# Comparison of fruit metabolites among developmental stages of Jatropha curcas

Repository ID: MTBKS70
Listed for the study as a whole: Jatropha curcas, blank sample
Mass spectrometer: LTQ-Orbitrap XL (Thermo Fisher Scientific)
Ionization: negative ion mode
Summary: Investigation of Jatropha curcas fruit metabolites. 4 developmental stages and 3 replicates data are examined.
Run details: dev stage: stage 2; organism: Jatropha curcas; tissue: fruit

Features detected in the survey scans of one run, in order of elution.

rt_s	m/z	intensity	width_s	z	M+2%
1570	510.217	1.1e5	14	-	-
1572	447.222	5.3e5	14	1	-
1572	347.112	1.1e5	9	-	-
1574	343.212	4.3e5	41	-	-
1574	796.331	3.7e5	14	1	-
1574	583.165	2.9e5	11	1	-
1574	805.327	1.4e5	9	1	-
1575	469.227	3.2e5	9	1	-
1575	669.188	1.3e5	16	-	-
1577	385.149	1.2e5	9	-	-
1581	164.950	1.8e5	16	-	-
1581	838.377	1.2e5	11	-	-
1583	341.196	1.8e5	12	1	-
1583	375.201	1.6e5	9	1	-
1584	707.134	6.3e5	11	2	-
1584	461.107	4.9e5	9	1	-
1584	1415.275	3.3e5	9	1	33
1584	299.185	3.1e5	11	-	-
1586	561.290	1.6e5	9	1	-
1591	350.097	2.7e5	460	-	-
1591	772.659	1.9e5	18	2	-
1595	347.113	2.1e5	16	-	-
1595	1162.200	1.4e5	51	-	-
1595	657.071	1.2e5	9	-	-
1597	699.205	1.2e5	56	-	-
1602	1179.207	2.0e5	42	1	-
1605	580.094	2.4e5	28	2	-
1605	589.100	1.5e5	37	2	-
1607	1161.197	2.5e5	56	-	-
1607	323.076	1.5e5	11	-	-
1607	507.207	1.0e5	11	-	-
1609	495.149	3.1e5	7	-	-
1609	449.144	1.1e5	7	-	-
1611	365.136	5.8e5	9	1	-
1611	225.065	1.4e5	16	-	-
1613	493.227	3.5e5	11	-	-
1616	1146.687	4.9e5	462	-	-
1616	1322.648	1.2e5	246	-	-
1618	219.965	4.7e5	877	-	-
1625	599.232	6.8e5	19	1	-
1625	1417.291	1.7e5	11	1	-
1627	708.142	5.1e5	9	2	-
1628	447.250	1.5e5	81	1	-
1630	773.667	1.2e5	21	2	-
1634	119.035	3.8e5	262	-	-
1634	350.109	1.1e5	42	-	-
1639	576.236	1.4e5	9	-	-
1641	209.118	1.4e5	11	-	-
1641	447.097	1.2e5	12	-	-
1644	491.285	4.7e5	9	1	-
1644	399.024	3.2e5	408	-	-
1644	461.107	1.5e5	9	-	-
1646	419.133	2.8e5	9	1	-
1646	401.021	2.2e5	277	-	-
1648	571.070	2.0e5	319	-	-
1648	1320.650	1.8e5	106	-	-
1651	585.232	1.0e5	11	-	-
1655	101.024	7.3e5	298	-	-
1655	180.059	4.0e5	848	-	-
1662	707.133	4.0e5	9	2	-
1662	1415.275	2.3e5	11	1	-
1667	113.024	9.1e5	1029	-	-
1667	119.035	4.0e5	99	-	-
1667	225.065	1.9e5	18	-	-
1669	447.258	9.3e5	25	1	-
1669	377.136	3.5e5	9	1	-
1669	750.362	1.2e5	19	1	-
1669	429.081	1.1e5	21	-	-
1669	437.230	1.0e5	23	-	-
1673	301.201	1.6e5	11	-	-
1674	1319.647	1.9e5	393	-	-
1674	445.076	1.1e5	12	-	-
1676	598.278	2.0e5	9	1	-
1681	483.243	1.6e5	9	-	-
1685	229.144	4.0e5	23	1	-
1685	341.196	1.9e5	11	-	-
1685	545.128	1.8e5	11	-	-
1685	589.191	1.3e5	11	-	-
1685	447.250	1.3e5	42	-	-
1687	211.133	1.1e5	21	-	-
1688	149.045	1.9e5	515	-	-
1690	131.035	2.4e5	568	-	-
1697	327.217	1.1e5	26	-	-
1697	417.175	1.1e5	9	-	-
1699	416.088	1.0e5	143	-	-
1701	341.196	2.1e5	11	1	-
1701	1115.475	1.0e5	12	2	-
1703	483.243	5.9e5	9	1	-
1703	657.108	3.7e5	11	1	-
1703	441.930	1.6e5	65	-	-
1703	377.136	1.1e5	7	-	-
1703	705.136	1.1e5	37	-	-
1703	786.347	1.0e5	7	-	-
1704	613.285	2.3e5	9	-	-
1706	759.321	1.2e5	28	-	-
1708	638.638	1.1e5	19	2	-
1711	572.064	1.5e5	386	-	-
1713	1277.281	3.2e5	12	1	32
1713	629.131	3.1e5	16	2	-
1713	708.142	2.1e5	12	2	-
